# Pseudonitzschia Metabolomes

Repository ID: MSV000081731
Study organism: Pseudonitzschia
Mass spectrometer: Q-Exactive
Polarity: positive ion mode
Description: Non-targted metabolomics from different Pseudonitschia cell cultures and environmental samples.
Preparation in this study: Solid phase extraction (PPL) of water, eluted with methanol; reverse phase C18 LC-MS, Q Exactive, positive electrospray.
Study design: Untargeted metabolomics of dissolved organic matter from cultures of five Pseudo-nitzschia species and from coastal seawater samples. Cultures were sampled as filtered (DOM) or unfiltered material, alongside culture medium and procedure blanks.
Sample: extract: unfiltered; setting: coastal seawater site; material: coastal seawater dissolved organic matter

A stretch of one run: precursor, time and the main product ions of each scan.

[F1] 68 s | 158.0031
#Mass | RelativeIntensity
78.997 | 15
97.008 | 45
106.992 | 59
125.002 | 100

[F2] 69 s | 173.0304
#Mass | RelativeIntensity
90.903 | 5
99.003 | 11
122.019 | 63
131.930 | 4
132.004 | 19
149.941 | 15
150.014 | 100

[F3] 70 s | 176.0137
#Mass | RelativeIntensity
78.997 | 5
97.008 | 27
106.992 | 43
125.002 | 100
148.018 | 4
158.003 | 24
176.013 | 14

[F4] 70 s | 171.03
#Mass | RelativeIntensity
78.997 | 9
97.008 | 78
120.024 | 45
130.008 | 57
148.019 | 100

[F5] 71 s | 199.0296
#Mass | RelativeIntensity
97.008 | 19
106.992 | 41
125.003 | 100
158.003 | 44
176.014 | 29

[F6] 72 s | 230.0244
#Mass | RelativeIntensity
111.023 | 13
121.008 | 18
139.018 | 35
179.013 | 9
188.998 | 6
207.008 | 100

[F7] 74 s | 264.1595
#Mass | RelativeIntensity
144.066 | 10
178.971 | 15
196.097 | 4
222.962 | 93
235.993 | 6
240.972 | 23
247.959 | 9
254.003 | 4
256.964 | 9
264.160 | 100

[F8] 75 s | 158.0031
#Mass | RelativeIntensity
78.997 | 14
97.008 | 45
106.992 | 60
125.002 | 100

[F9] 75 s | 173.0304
#Mass | RelativeIntensity
90.903 | 5
99.003 | 11
122.019 | 63
132.004 | 19
149.941 | 13
150.014 | 100

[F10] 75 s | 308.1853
#Mass | RelativeIntensity
122.097 | 2
123.104 | 5
161.039 | 1
201.070 | 2
225.070 | 1
249.106 | 2
267.117 | 28
273.935 | 2
282.940 | 2
285.055 | 1
285.091 | 1
285.127 | 2
290.177 | 2
308.186 | 100

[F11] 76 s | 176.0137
#Mass | RelativeIntensity
78.997 | 5
97.008 | 27
106.992 | 42
125.003 | 100
148.019 | 4
158.003 | 24
176.014 | 14

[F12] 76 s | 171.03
#Mass | RelativeIntensity
78.997 | 9
97.008 | 77
120.024 | 45
130.008 | 58
148.019 | 100

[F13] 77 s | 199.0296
#Mass | RelativeIntensity
97.008 | 18
106.992 | 40
125.003 | 100
158.003 | 44
176.014 | 28

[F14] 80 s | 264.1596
#Mass | RelativeIntensity
178.971 | 10
196.097 | 4
222.962 | 60
235.993 | 5
240.972 | 15
247.959 | 6
254.004 | 3
256.964 | 5
264.160 | 100

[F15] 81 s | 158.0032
#Mass | RelativeIntensity
78.997 | 14
97.008 | 45
106.992 | 59
125.003 | 100

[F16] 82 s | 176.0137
#Mass | RelativeIntensity
78.997 | 5
97.008 | 27
106.992 | 42
125.003 | 100
148.019 | 4
158.003 | 24
176.013 | 14

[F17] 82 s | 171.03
#Mass | RelativeIntensity
78.997 | 9
97.008 | 75
120.024 | 42
130.008 | 55
148.019 | 100

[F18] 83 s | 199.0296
#Mass | RelativeIntensity
97.008 | 19
106.992 | 41
125.003 | 100
158.003 | 45
176.014 | 30

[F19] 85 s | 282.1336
#Mass | RelativeIntensity
120.081 | 5
149.096 | 7
151.076 | 7
152.108 | 7
178.087 | 13
191.107 | 5
194.117 | 8
222.962 | 6
224.092 | 11
235.992 | 6
236.128 | 23
240.123 | 5
264.124 | 4
282.134 | 100

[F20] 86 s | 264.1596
#Mass | RelativeIntensity
178.971 | 12
196.097 | 11
201.123 | 5
222.962 | 92
235.993 | 7
240.972 | 22
247.958 | 7
254.004 | 4
256.964 | 7
264.160 | 100

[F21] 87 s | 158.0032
#Mass | RelativeIntensity
78.997 | 14
97.008 | 46
106.992 | 58
125.002 | 100

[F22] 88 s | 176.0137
#Mass | RelativeIntensity
78.997 | 5
97.008 | 27
106.992 | 41
125.002 | 100
148.018 | 4
158.003 | 24
176.013 | 14

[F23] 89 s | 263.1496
#Mass | RelativeIntensity
186.100 | 36
189.034 | 5
201.124 | 100
217.029 | 4
228.087 | 8
235.145 | 5
248.153 | 5
251.139 | 6

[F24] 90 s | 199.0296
#Mass | RelativeIntensity
97.008 | 19
106.992 | 40
125.003 | 100
158.003 | 44
176.014 | 29

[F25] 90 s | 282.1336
#Mass | RelativeIntensity
149.096 | 8
151.076 | 8
152.107 | 7
160.076 | 3
178.087 | 14
191.107 | 5
194.118 | 9
218.118 | 3
222.112 | 3
224.092 | 13
235.993 | 3
236.128 | 28
240.123 | 5
282.134 | 100

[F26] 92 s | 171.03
#Mass | RelativeIntensity
78.997 | 9
97.008 | 75
120.024 | 44
130.008 | 56
148.019 | 100

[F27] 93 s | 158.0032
#Mass | RelativeIntensity
78.997 | 14
97.008 | 45
106.992 | 57
125.002 | 100

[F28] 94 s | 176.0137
#Mass | RelativeIntensity
78.997 | 5
97.008 | 27
106.992 | 41
125.002 | 100
148.018 | 4
158.003 | 23
176.013 | 15

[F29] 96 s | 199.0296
#Mass | RelativeIntensity
97.008 | 18
106.992 | 40
125.003 | 100
158.003 | 44
176.014 | 28

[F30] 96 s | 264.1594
#Mass | RelativeIntensity
178.971 | 9
181.146 | 3
194.966 | 2
196.097 | 14
222.961 | 50
235.993 | 4
240.972 | 13
247.959 | 3
254.003 | 2
256.964 | 2
264.160 | 100
